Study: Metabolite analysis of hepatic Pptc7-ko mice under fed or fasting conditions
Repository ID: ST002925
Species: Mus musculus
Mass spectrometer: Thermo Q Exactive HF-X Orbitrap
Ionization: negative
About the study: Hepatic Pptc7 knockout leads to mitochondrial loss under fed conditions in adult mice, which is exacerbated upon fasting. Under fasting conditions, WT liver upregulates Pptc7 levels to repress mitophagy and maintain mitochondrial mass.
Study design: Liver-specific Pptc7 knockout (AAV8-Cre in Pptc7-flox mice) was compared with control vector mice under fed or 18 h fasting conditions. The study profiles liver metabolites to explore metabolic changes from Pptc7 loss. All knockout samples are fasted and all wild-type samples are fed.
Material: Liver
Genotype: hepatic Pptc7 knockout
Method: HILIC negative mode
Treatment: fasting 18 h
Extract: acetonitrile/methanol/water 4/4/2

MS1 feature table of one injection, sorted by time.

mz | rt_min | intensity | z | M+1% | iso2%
119.9459 | 0.03 | 1.1e6 | - | - | -
134.0461 | 0.04 | 1.5e6 | - | - | -
134.0462 | 0.07 | 1.4e6 | - | - | -
116.0243 | 0.07 | 1.3e6 | - | - | -
94.9796 | 0.08 | 4.1e6 | - | - | -
84.9501 | 0.08 | 3.1e6 | - | - | -
135.9700 | 0.08 | 2.8e6 | - | - | -
248.9729 | 0.08 | 1.8e6 | - | - | -
128.0343 | 0.08 | 7.5e5 | - | - | -
208.9340 | 0.09 | 1.3e6 | - | - | -
223.0195 | 0.12 | 3.0e6 | - | - | -
235.9531 | 0.13 | 3.8e6 | - | - | -
116.9714 | 0.15 | 8.6e5 | - | - | -
116.9334 | 0.16 | 1.2e6 | - | - | -
174.0011 | 0.16 | 6.5e5 | - | - | -
135.9700 | 0.17 | 2.7e6 | - | - | -
93.0084 | 0.19 | 1.4e6 | - | - | -
137.9855 | 0.19 | 1.2e6 | - | - | -
156.0003 | 0.21 | 3.3e6 | - | - | -
119.9459 | 0.23 | 1.2e6 | - | - | -
135.9700 | 0.24 | 2.5e6 | - | - | -
232.6943 | 0.24 | 7.4e5 | - | - | -
146.8497 | 0.24 | 7.4e5 | - | - | -
162.9390 | 0.24 | 1.5e6 | - | - | -
365.2668 | 0.29 | 9.0e5 | - | - | -
336.9093 | 0.32 | 1.8e6 | - | - | -
315.8724 | 0.32 | 6.1e5 | - | - | -
114.9352 | 0.33 | 2.5e6 | - | - | -
116.0244 | 0.34 | 1.6e6 | - | - | -
401.1714 | 0.35 | 4.3e6 | 1 | 21 | -
124.0006 | 0.35 | 3.1e6 | - | - | -
148.9692 | 0.35 | 9.0e5 | - | - | -
126.9041 | 0.35 | 7.0e5 | - | - | -
160.9105 | 0.35 | 6.5e5 | - | - | -
384.1812 | 0.36 | 3.0e6 | 1 | 24 | -
370.2019 | 0.36 | 8.8e5 | - | - | -
231.9431 | 0.36 | 7.5e5 | - | - | -
486.1912 | 0.36 | 6.9e5 | - | - | -
317.9018 | 0.36 | 6.1e5 | - | - | -
91.0291 | 0.37 | 1.1e6 | - | - | -
